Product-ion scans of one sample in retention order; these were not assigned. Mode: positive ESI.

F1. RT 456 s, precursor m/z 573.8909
'103.0432' '459'
'117.0945' '999'
'175.1357' '613'
'276.0676' '588'
'313.2002' '470'
'375.2023' '957'
'433.2418' '817'
'547.3668' '825'
'547.8762' '660'
'549.3242' '621'

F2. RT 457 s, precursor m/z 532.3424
'117.0935' '41'
'131.0745' '42'
'175.1355' '37'
'201.0991' '32'
'496.3318' '389'
'496.8341' '276'
'497.3361' '93'
'532.3423' '999'

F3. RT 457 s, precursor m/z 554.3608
'117.0598' '20'
'117.0948' '24'
'131.0727' '34'
'175.1341' '18'
'389.2150' '25'
'447.2552' '18'
'525.3506' '26'
'525.8527' '29'
'552.3580' '13'
'554.3550' '999'

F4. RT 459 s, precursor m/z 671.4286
'103.0804' '26'
'117.0950' '62'
'131.0747' '165'
'175.1377' '24'
'403.2255' '23'
'635.4207' '153'
'635.9209' '77'
'636.4275' '35'
'668.4026' '23'
'671.4291' '999'

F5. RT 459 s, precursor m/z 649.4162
'103.0795' '35'
'117.0962' '30'
'131.0739' '233'
'189.1151' '20'
'613.4034' '310'
'613.9050' '121'
'614.4086' '54'
'646.3872' '19'
'647.4059' '26'
'649.4141' '999'

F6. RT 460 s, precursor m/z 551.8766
'117.0576' '356'
'117.0928' '395'
'331.1761' '298'
'389.2168' '514'
'447.2637' '289'
'505.2989' '451'
'518.3440' '302'
'525.3528' '999'
'525.8557' '286'
'526.3552' '295'

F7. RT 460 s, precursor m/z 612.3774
'103.0795' '45'
'131.0737' '268'
'337.0889' '36'
'462.2670' '33'
'576.3669' '244'
'576.8704' '189'
'577.3708' '38'
'577.8695' '30'
'609.3737' '27'
'612.3785' '999'

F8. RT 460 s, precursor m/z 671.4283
'103.0395' '17'
'117.0951' '47'
'131.0737' '82'
'175.1365' '38'
'565.3157' '21'
'635.4163' '89'
'635.9142' '37'
'636.4171' '18'
'669.4355' '19'
'671.4296' '999'

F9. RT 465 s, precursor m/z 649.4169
'117.0951' '73'
'175.1359' '30'
'335.2577' '190'
'336.2601' '25'
'347.1693' '19'
'405.2107' '24'
'463.2509' '17'
'579.3363' '29'
'637.3781' '18'
'649.4166' '999'

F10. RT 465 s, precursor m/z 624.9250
'103.0427' '271'
'117.0944' '999'
'175.1348' '552'
'233.1776' '337'
'361.1862' '440'
'477.2641' '298'
'535.3099' '346'
'593.3513' '436'
'598.4012' '545'
'622.0294' '992'

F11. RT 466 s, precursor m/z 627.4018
'117.0948' '41'
'175.1361' '29'
'233.1754' '15'
'361.1840' '20'
'419.2294' '20'
'477.2652' '21'
'535.3071' '15'
'593.3518' '18'
'598.4024' '23'
'627.4011' '999'

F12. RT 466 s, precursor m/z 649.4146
'103.0420' '22'
'117.0951' '45'
'175.1358' '34'
'335.2567' '198'
'336.2609' '49'
'405.2074' '30'
'471.3827' '27'
'521.2947' '21'
'620.4120' '19'
'649.4142' '999'

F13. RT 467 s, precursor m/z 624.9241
'117.0939' '711'
'175.1355' '658'
'313.2012' '372'
'361.1839' '385'
'419.2273' '514'
'477.2670' '414'
'535.3109' '449'
'593.3489' '360'
'598.4009' '581'
'622.0291' '999'

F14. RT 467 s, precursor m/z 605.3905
'103.0429' '20'
'117.0948' '48'
'165.0943' '48'
'175.1351' '24'
'375.1997' '31'
'433.2434' '25'
'491.2821' '16'
'576.3876' '22'
'576.8832' '21'
'605.3882' '999'

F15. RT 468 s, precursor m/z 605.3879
'103.0436' '20'
'117.0956' '25'
'157.1266' '16'
'165.0940' '32'
'313.1992' '19'
'375.2013' '18'
'491.2791' '23'
'576.3875' '20'
'576.8888' '19'
'605.3869' '999'

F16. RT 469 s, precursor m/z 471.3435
'123.1179' '58'
'133.1047' '34'
'147.1204' '54'
'151.0764' '47'
'321.2739' '139'
'322.2809' '55'
'471.3454' '999'

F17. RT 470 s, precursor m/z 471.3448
'321.2777' '155'
'471.3438' '999'

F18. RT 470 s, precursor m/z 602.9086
'103.0432' '556'
'115.0784' '500'
'117.0929' '999'
'175.1334' '986'
'433.2380' '530'
'542.6888' '538'
'549.3226' '534'
'576.3821' '581'
'599.3981' '732'
'601.3560' '723'

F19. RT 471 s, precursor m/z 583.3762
'117.0948' '30'
'131.0735' '16'
'175.1355' '19'
'389.2181' '25'
'447.2534' '17'
'554.3695' '41'
'554.8801' '28'
'555.3716' '23'
'563.3426' '19'
'583.3755' '999'

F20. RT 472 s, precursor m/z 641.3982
'103.0781' '35'
'117.0946' '47'
'131.0726' '211'
'132.0775' '28'
'331.2259' '131'
'605.3898' '328'
'605.8890' '227'
'606.3935' '90'
'638.3972' '81'
'641.3992' '999'

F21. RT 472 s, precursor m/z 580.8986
'99.0853' '296'
'117.0601' '344'
'117.0948' '481'
'131.0727' '257'
'331.1748' '307'
'505.2965' '357'
'554.3779' '999'
'554.8746' '418'
'577.3857' '305'
'579.3401' '303'

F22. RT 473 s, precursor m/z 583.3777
'117.0940' '33'
'175.1367' '21'
'331.1754' '17'
'389.2164' '27'
'447.2898' '18'
'505.2954' '23'
'554.3707' '41'
'554.8759' '38'
'563.3488' '26'
'583.3759' '999'

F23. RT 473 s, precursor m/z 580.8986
'117.0935' '511'
'331.1831' '309'
'389.2186' '570'
'447.2602' '803'
'505.2972' '267'
'554.3760' '857'
'554.8769' '999'
'555.3791' '304'
'563.3364' '423'
'579.3443' '451'

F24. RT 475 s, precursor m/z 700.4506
'117.0953' '49'
'157.1063' '27'
'175.1363' '36'
'233.1765' '30'
'333.1538' '21'
'389.2518' '22'
'671.4465' '19'
'671.9472' '18'
'681.4082' '22'
'700.4492' '999'

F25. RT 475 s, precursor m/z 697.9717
'103.0427' '409'
'117.0954' '999'
'157.1063' '642'
'157.1241' '336'
'175.1344' '690'
'233.1756' '638'
'449.2349' '341'
'681.3960' '500'
'694.4595' '749'
'694.9580' '366'

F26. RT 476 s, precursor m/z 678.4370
'103.0422' '20'
'117.0939' '50'
'175.1347' '43'
'233.1767' '28'
'347.1687' '21'
'405.2061' '20'
'579.3380' '22'
'637.3791' '20'
'649.4360' '20'
'678.4362' '999'

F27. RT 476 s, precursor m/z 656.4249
'108.0895' '19'
'117.0935' '57'
'175.1358' '38'
'233.1770' '14'
'361.1844' '18'
'389.2548' '14'
'535.3096' '18'
'627.9227' '15'
'651.3851' '13'
'656.4216' '999'

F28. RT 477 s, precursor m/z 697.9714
'99.0855' '447'
'103.0432' '367'
'117.0945' '999'
'175.1365' '720'
'186.1259' '379'
'233.1761' '429'
'507.2701' '327'
'671.4529' '308'
'694.4655' '979'
'694.9626' '465'

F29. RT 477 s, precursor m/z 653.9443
'99.0840' '298'
'103.0421' '257'
'115.0793' '259'
'117.0946' '999'
'175.1341' '905'
'233.1775' '290'
'361.1828' '319'
'627.4169' '445'
'627.9171' '257'
'651.3904' '500'

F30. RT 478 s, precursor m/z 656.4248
'117.0949' '35'
'175.1366' '27'
'233.1765' '17'
'361.1846' '16'
'389.2492' '16'
'535.3134' '15'
'593.3546' '17'
'627.4171' '18'
'651.3962' '16'
'656.4246' '999'

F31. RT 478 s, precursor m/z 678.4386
'103.0428' '19'
'117.0947' '50'
'175.1357' '27'
'233.1796' '18'
'347.1723' '18'
'389.2533' '21'
'405.2089' '19'
'521.2957' '17'
'637.3759' '23'
'678.4370' '999'

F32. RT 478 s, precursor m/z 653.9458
'99.0846' '288'
'103.0429' '321'
'117.0949' '999'
'175.1367' '835'
'205.1102' '305'
'233.1774' '519'
'419.2275' '380'
'593.3519' '342'
'627.4205' '480'
'651.3945' '346'

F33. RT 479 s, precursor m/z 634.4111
'117.0944' '41'
'175.1370' '25'
'233.1771' '23'
'313.2009' '19'
'433.2421' '24'
'491.2880' '18'
'549.3228' '18'
'605.4072' '15'
'607.3701' '22'
'634.4108' '999'

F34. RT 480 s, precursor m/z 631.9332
'117.0956' '999'
'157.1264' '330'
'175.1372' '577'
'233.1766' '544'
'375.1995' '534'
'389.2464' '472'
'433.2408' '364'
'549.3246' '324'
'605.4129' '779'
'607.3656' '393'

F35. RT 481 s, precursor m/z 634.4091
'117.0951' '47'
'175.1357' '25'
'375.2004' '32'
'389.2501' '34'
'433.2423' '31'
'491.2827' '21'
'549.3210' '19'
'605.4081' '20'
'607.3663' '25'
'634.4086' '999'

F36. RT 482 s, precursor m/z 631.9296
'99.0866' '505'
'117.0958' '820'
'175.1362' '999'
'375.1989' '636'
'433.2409' '739'
'549.3204' '566'
'576.7089' '455'
'628.4272' '952'
'628.9232' '592'
'629.4315' '458'

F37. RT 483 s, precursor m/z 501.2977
'498.3661' '22'
'499.2755' '23'
'499.3408' '166'
'499.3736' '155'
'501.2967' '999'

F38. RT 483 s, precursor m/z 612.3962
'117.0589' '31'
'117.0948' '23'
'175.1365' '34'
'233.1774' '21'
'505.3060' '22'
'563.3420' '21'
'583.3947' '32'
'583.8965' '26'
'584.3911' '20'
'612.3952' '999'

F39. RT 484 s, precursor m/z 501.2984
'498.3656' '28'
'499.3407' '899'
'501.2990' '999'

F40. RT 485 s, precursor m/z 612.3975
'117.0586' '37'
'117.0936' '42'
'175.1342' '29'
'331.1728' '29'
'331.2114' '28'
'389.2184' '37'
'447.2562' '31'
'583.3976' '45'
'583.8944' '30'
'612.3959' '999'

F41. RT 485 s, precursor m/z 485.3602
'321.2785' '232'
'322.2803' '52'
'482.2609' '72'
'482.3698' '108'
'483.2648' '27'
'483.3815' '999'
'485.3600' '601'

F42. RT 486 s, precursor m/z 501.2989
'481.3266' '26'
'498.3554' '42'
'499.3415' '999'
'501.2990' '737'

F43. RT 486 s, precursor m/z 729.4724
'117.0958' '54'
'175.1362' '60'
'186.1281' '31'
'313.1997' '22'
'331.2126' '27'
'389.2522' '43'
'391.1945' '24'
'623.3657' '25'
'681.4056' '25'
'729.4722' '999'

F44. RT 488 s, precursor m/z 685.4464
'103.0438' '29'
'117.0949' '65'
'175.1362' '39'
'233.1774' '30'
'389.2526' '29'
'419.2256' '31'
'535.3091' '23'
'593.3528' '24'
'651.3912' '31'
'685.4454' '999'

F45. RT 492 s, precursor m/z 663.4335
'103.0438' '34'
'117.0943' '61'
'157.1064' '31'
'175.1358' '34'
'375.2000' '24'
'389.2501' '27'
'491.2856' '24'
'549.3268' '25'
'661.4645' '24'
'663.4305' '999'

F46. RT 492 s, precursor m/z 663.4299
'117.0962' '58'
'131.0741' '23'
'175.1369' '34'
'433.2442' '30'
'491.2808' '25'
'549.3265' '28'
'607.3701' '45'
'660.0893' '25'
'661.4661' '39'
'663.4315' '999'

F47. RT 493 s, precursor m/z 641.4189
'117.0567' '24'
'117.0940' '42'
'157.1261' '23'
'175.1348' '51'
'447.2595' '35'
'505.3014' '27'
'563.3424' '24'
'581.3799' '23'
'612.4189' '39'
'641.4189' '999'

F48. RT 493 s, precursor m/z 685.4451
'99.0838' '46'
'117.0955' '97'
'131.0728' '51'
'175.1355' '47'
'233.1766' '28'
'313.2009' '28'
'535.3151' '28'
'651.3947' '40'
'656.4565' '41'
'685.4455' '999'

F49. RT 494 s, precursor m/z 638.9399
'117.0584' '766'
'117.0950' '868'
'157.1271' '673'
'175.1370' '690'
'186.1272' '624'
'313.2008' '706'
'447.2560' '763'
'505.2973' '681'
'563.3458' '676'
'612.4182' '999'

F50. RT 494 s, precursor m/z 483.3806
'481.3645' '561'
'483.3805' '999'

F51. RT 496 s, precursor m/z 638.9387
'117.0948' '691'
'175.1353' '440'
'525.1844' '329'
'563.3413' '327'
'581.2420' '999'
'612.4188' '794'
'621.3718' '322'
'635.4316' '409'
'635.9289' '336'
'637.3072' '315'

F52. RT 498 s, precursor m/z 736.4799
'103.0438' '23'
'117.0941' '44'
'157.1051' '36'
'175.1347' '59'
'186.1261' '23'
'233.1747' '25'
'389.2500' '26'
'447.2970' '22'
'695.4141' '26'
'736.4770' '999'

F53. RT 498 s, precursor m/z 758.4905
'117.0944' '60'
'175.1354' '48'
'186.1272' '50'
'389.2518' '30'
'391.1962' '33'
'447.2937' '31'
'507.2769' '31'
'623.3629' '28'
'739.4440' '38'
'758.4909' '999'

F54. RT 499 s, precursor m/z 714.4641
'117.0946' '57'
'175.1345' '47'
'233.1795' '25'
'389.2526' '27'
'419.2232' '29'
'477.2659' '26'
'593.3486' '32'
'651.3945' '33'
'709.4421' '27'
'714.4644' '999'

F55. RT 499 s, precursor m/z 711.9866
'103.0426' '358'
'117.0941' '875'
'157.1078' '446'
'175.1359' '999'
'186.1264' '440'
'233.1758' '398'
'313.2020' '395'
'389.2523' '386'
'535.3063' '365'
'709.4380' '380'

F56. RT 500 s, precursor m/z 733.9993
'99.0855' '404'
'103.0426' '467'
'117.0954' '977'
'175.1355' '928'
'313.2001' '349'
'579.3259' '275'
'637.3802' '282'
'695.4185' '281'
'730.4918' '999'
'731.4864' '301'

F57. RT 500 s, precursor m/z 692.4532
'103.0429' '28'
'117.0943' '73'
'175.1363' '47'
'186.1268' '34'
'233.1755' '31'
'389.2514' '33'
'433.2415' '34'
'491.2821' '23'
'665.4049' '27'
'692.4525' '999'

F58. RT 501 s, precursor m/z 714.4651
'117.0945' '73'
'157.1066' '32'
'175.1363' '45'
'233.1757' '31'
'419.2296' '36'
'477.2649' '30'
'535.3106' '27'
'651.3900' '28'
'709.4318' '36'
'714.4647' '999'

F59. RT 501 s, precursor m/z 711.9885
'103.0419' '513'
'117.0947' '759'
'175.1360' '999'
'233.1757' '827'
'477.2679' '432'
'708.4769' '746'
'708.7958' '683'
'708.9794' '460'
'709.1296' '796'
'709.4565' '763'

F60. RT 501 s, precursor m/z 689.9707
'117.0941' '934'
'175.1363' '999'
'233.1775' '656'
'375.2021' '367'
'389.2545' '348'
'447.2917' '480'
'491.2786' '348'
'505.3349' '387'
'549.3266' '403'
'665.4061' '490'

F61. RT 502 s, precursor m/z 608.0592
'123.1204' '98'
'135.1208' '123'
'163.1508' '99'
'189.1663' '137'
'203.1819' '110'
'205.1981' '116'
'257.2284' '118'
'285.2601' '124'
'369.3531' '999'
'370.3560' '308'

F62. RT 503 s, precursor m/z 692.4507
'103.0437' '41'
'117.0944' '65'
'157.1249' '36'
'175.1377' '73'
'233.1760' '41'
'375.1998' '33'
'389.2498' '36'
'433.2363' '30'
'665.4129' '30'
'692.4519' '999'

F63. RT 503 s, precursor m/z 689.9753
'108.0899' '222'
'117.0941' '999'
'175.1361' '527'
'233.1767' '280'
'375.2023' '280'
'433.2427' '280'
'491.2817' '238'
'607.3657' '236'
'665.4118' '257'
'686.4620' '389'

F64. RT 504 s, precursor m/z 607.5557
'135.1201' '113'
'149.1356' '122'
'163.1512' '104'
'189.1661' '121'
'203.1815' '131'
'243.2121' '96'
'257.2279' '118'
'285.2593' '137'
'369.3522' '999'
'370.3562' '305'

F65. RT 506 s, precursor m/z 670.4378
'117.0948' '73'
'175.1362' '47'
'389.2143' '34'
'389.2485' '32'
'447.2577' '42'
'505.3358' '28'
'641.4339' '33'
'641.9437' '30'
'642.4411' '25'
'670.4374' '999'

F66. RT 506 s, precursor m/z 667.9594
'117.0949' '442'
'175.1358' '591'
'447.2889' '315'
'505.3017' '320'
'563.3494' '377'
'641.4414' '335'
'664.7651' '804'
'665.1000' '999'
'665.4371' '644'
'665.7631' '366'

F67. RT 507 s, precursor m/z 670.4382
'117.0590' '32'
'117.0955' '48'
'175.1350' '34'
'389.2177' '40'
'447.2591' '32'
'447.2910' '32'
'505.2975' '38'
'621.3817' '33'
'641.4413' '42'
'670.4387' '999'

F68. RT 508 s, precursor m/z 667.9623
'117.0583' '301'
'117.0950' '478'
'175.1339' '257'
'641.4327' '258'
'664.4489' '321'
'664.7585' '986'
'664.9523' '296'
'665.0986' '999'
'665.4308' '690'
'665.7668' '415'

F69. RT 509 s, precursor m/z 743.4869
'103.0426' '27'
'117.0943' '80'
'175.1356' '60'
'186.1257' '29'
'233.1773' '31'
'389.2538' '38'
'419.2287' '28'
'593.3528' '27'
'709.4386' '30'
'743.4858' '999'

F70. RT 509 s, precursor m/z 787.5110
'115.0791' '35'
'117.0947' '88'
'175.1356' '81'
'186.1270' '64'
'233.1765' '35'
'389.2516' '46'
'565.3214' '43'
'681.3979' '45'
'739.4472' '36'
'787.5119' '999'

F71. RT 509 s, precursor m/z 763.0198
'117.0947' '999'
'175.1353' '956'
'186.1255' '438'
'233.1771' '477'
'389.2540' '381'
'447.2896' '471'
'637.3780' '514'
'695.4182' '462'
'753.4597' '462'
'759.5085' '568'

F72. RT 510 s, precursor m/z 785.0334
'117.0947' '669'
'157.1256' '208'
'175.1362' '461'
'186.1266' '195'
'233.1781' '268'
'739.4428' '199'
'781.0198' '410'
'781.5245' '999'
'782.0265' '457'
'782.5209' '180'

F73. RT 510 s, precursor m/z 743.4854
'117.0947' '64'
'157.1056' '36'
'175.1368' '52'
'233.1774' '31'
'419.2255' '30'
'447.2938' '42'
'593.3505' '30'
'651.3914' '34'
'709.4366' '33'
'743.4859' '999'

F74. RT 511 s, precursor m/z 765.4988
'117.0945' '101'
'157.1064' '32'
'175.1357' '46'
'186.1270' '36'
'233.1752' '36'
'389.2483' '36'
'447.2913' '34'
'579.3351' '38'
'753.4689' '37'
'765.4975' '999'

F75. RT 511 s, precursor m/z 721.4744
'117.0940' '61'
'157.1241' '30'
'175.1356' '68'
'186.1268' '29'
'233.1749' '31'
'389.2520' '40'
'447.2968' '29'
'549.3221' '30'
'607.3649' '30'
'721.4721' '999'

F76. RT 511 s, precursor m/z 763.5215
'103.0434' '349'
'117.0941' '999'
'157.1266' '353'
'175.1364' '995'
'233.1760' '523'
'347.1719' '324'
'405.2127' '408'
'447.2912' '435'
'753.4565' '331'
'760.0102' '358'

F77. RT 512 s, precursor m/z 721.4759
'103.0437' '29'
'117.0945' '59'
'175.1354' '48'
'186.1272' '32'
'233.1787' '32'
'313.2007' '30'
'375.1970' '27'
'491.2838' '27'
'665.4067' '32'
'721.4734' '999'

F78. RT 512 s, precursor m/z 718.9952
'87.0492' '353'
'103.0445' '512'
'115.0782' '363'
'117.0953' '999'
'157.1076' '399'
'175.1362' '718'
'233.1783' '698'
'389.2499' '476'
'433.2397' '411'
'665.4081' '372'

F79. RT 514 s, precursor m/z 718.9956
'117.0957' '999'
'157.1264' '539'
'175.1359' '885'
'186.1276' '284'
'233.1772' '560'
'389.2540' '527'
'447.2909' '328'
'607.3658' '317'
'665.4115' '479'
'715.4887' '396'

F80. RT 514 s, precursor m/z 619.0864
'99.0854' '376'
'115.0791' '657'
'117.0957' '999'
'133.0902' '616'
'157.1264' '424'
'175.1360' '739'
'233.1767' '408'
'389.2514' '648'
'447.2931' '678'
'539.3018' '387'

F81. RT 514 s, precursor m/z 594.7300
'103.0425' '266'
'117.0942' '499'
'175.1378' '349'
'389.2513' '298'
'447.2965' '358'
'505.3351' '235'
'591.3851' '999'
'591.7191' '968'
'592.0546' '710'
'592.3876' '432'

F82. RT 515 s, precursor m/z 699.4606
'99.0831' '37'
'117.0957' '54'
'133.0894' '33'
'175.1345' '50'
'177.1158' '33'
'389.2418' '33'
'505.3354' '34'
'621.3728' '31'
'670.4561' '35'
'699.4601' '999'

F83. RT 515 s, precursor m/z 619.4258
'117.0956' '999'
'157.1268' '479'
'175.1369' '804'
'233.1794' '548'
'313.2005' '529'
'331.2105' '548'
'447.2915' '701'
'505.3352' '682'
'513.3196' '537'
'597.3472' '735'

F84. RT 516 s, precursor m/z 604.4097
'117.0948' '999'
'157.1259' '385'
'175.1374' '722'
'313.2054' '506'
'331.2124' '407'
'369.3552' '885'
'389.2497' '510'
'437.2344' '519'
'447.2953' '681'
'505.3344' '478'

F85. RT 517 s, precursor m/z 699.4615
'117.0942' '56'
'157.1253' '26'
'175.1367' '54'
'389.2178' '26'
'389.2523' '40'
'447.2633' '29'
'505.3033' '23'
'563.3452' '30'
'670.4586' '24'
'699.4610' '999'

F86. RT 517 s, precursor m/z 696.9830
'99.0861' '434'
'117.0583' '410'
'117.0947' '999'
'175.1356' '726'
'233.1738' '418'
'389.2491' '386'
'447.2500' '342'
'447.2973' '458'
'505.3032' '349'
'670.4550' '393'

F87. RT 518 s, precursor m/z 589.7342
'115.0778' '492'
'117.0954' '999'
'175.1368' '701'
'313.2052' '774'
'331.2069' '511'
'389.2521' '885'
'393.2127' '656'
'447.2928' '911'
'505.3357' '573'
'563.3747' '568'

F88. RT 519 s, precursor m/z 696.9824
'117.0953' '871'
'157.1046' '415'
'157.1249' '383'
'175.1359' '999'
'233.1779' '787'
'447.2560' '687'
'670.4578' '372'
'679.4312' '440'
'693.4717' '770'
'693.9744' '507'

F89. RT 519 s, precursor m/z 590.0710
'117.0951' '805'
'175.1368' '446'
'313.2008' '548'
'389.2514' '999'
'393.2135' '470'
'440.2741' '432'
'447.2926' '902'
'505.3363' '477'
'509.2921' '531'
'563.3740' '468'

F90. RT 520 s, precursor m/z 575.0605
'117.0958' '899'
'133.0889' '416'
'157.1226' '402'
'175.1383' '402'
'233.1767' '284'
'313.1986' '418'
'349.1872' '308'
'389.2516' '933'
'447.2932' '999'
'505.3331' '450'

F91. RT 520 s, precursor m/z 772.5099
'117.0955' '100'
'175.1362' '58'
'186.1270' '36'
'233.1770' '38'
'389.2513' '36'
'447.2934' '31'
'535.3099' '32'
'593.3511' '30'
'767.4770' '32'
'772.5076' '999'

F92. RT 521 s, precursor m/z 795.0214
'117.0950' '77'
'157.1071' '47'
'157.1254' '38'
'175.1367' '81'
'186.1269' '50'
'233.1759' '40'
'389.2541' '49'
'637.3796' '42'
'753.4678' '51'
'795.0232' '999'

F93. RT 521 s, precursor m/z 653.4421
'89.0643' '409'
'99.0839' '690'
'117.0950' '980'
'133.0891' '780'
'157.1267' '432'
'175.1358' '825'
'447.2906' '404'
'595.3934' '999'
'595.7368' '576'
'650.4218' '467'

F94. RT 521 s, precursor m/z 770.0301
'117.0958' '999'
'157.1251' '403'
'175.1360' '793'
'186.1270' '324'
'233.1778' '552'
'389.2529' '347'
'447.2931' '323'
'477.2679' '287'
'651.3902' '377'
'767.4775' '334'

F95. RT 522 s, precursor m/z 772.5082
'87.0492' '30'
'117.0946' '50'
'175.1351' '63'
'389.2491' '32'
'447.2917' '53'
'535.3083' '43'
'651.3899' '34'
'709.4399' '40'
'767.4708' '39'
'772.5064' '999'

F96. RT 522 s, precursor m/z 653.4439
'89.0656' '519'
'99.0859' '549'
'117.0939' '999'
'133.0900' '678'
'175.1354' '822'
'389.2544' '478'
'505.3281' '430'
'595.3956' '450'
'595.7331' '690'
'650.4116' '430'

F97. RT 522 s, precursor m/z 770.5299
'117.0957' '999'
'157.1067' '462'
'157.1264' '573'
'175.1344' '836'
'233.1768' '790'
'331.2106' '528'
'389.2522' '838'
'447.2912' '519'
'477.2711' '526'
'767.4839' '587'

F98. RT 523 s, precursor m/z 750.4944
'117.0958' '52'
'389.2512' '49'
'447.2914' '41'
'505.3357' '34'
'665.4081' '35'
'747.4896' '106'
'747.8203' '101'
'748.1535' '110'
'748.4884' '43'
'750.4946' '999'

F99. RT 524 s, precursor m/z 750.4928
'117.0945' '76'
'157.1073' '39'
'175.1363' '48'
'389.2523' '42'
'447.2913' '42'
'747.4879' '126'
'747.8198' '130'
'748.1516' '93'
'748.4877' '55'
'750.4932' '999'

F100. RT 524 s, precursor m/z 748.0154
'99.0842' '445'
'103.0426' '595'
'115.0788' '419'
'117.0940' '935'
'157.1241' '410'
'175.1367' '999'
'186.1275' '388'
'233.1743' '359'
'447.2935' '352'
'607.3653' '407'

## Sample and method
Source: Mus musculus
Instrument: impact
Study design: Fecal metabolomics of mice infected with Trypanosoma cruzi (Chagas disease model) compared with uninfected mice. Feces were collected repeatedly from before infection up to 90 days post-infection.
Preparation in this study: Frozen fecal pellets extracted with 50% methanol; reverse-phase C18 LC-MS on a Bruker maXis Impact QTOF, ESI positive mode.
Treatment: Trypanosoma cruzi infection (CL+Luc)
Latitude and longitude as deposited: 32.84 N, 117.26 W
Method: LC-MS C18 positive ESI, maXis Impact
Extract: 50% methanol
Time: day 35 post-infection
Material: feces
Health: Chagas disease (infected)
Infection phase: post
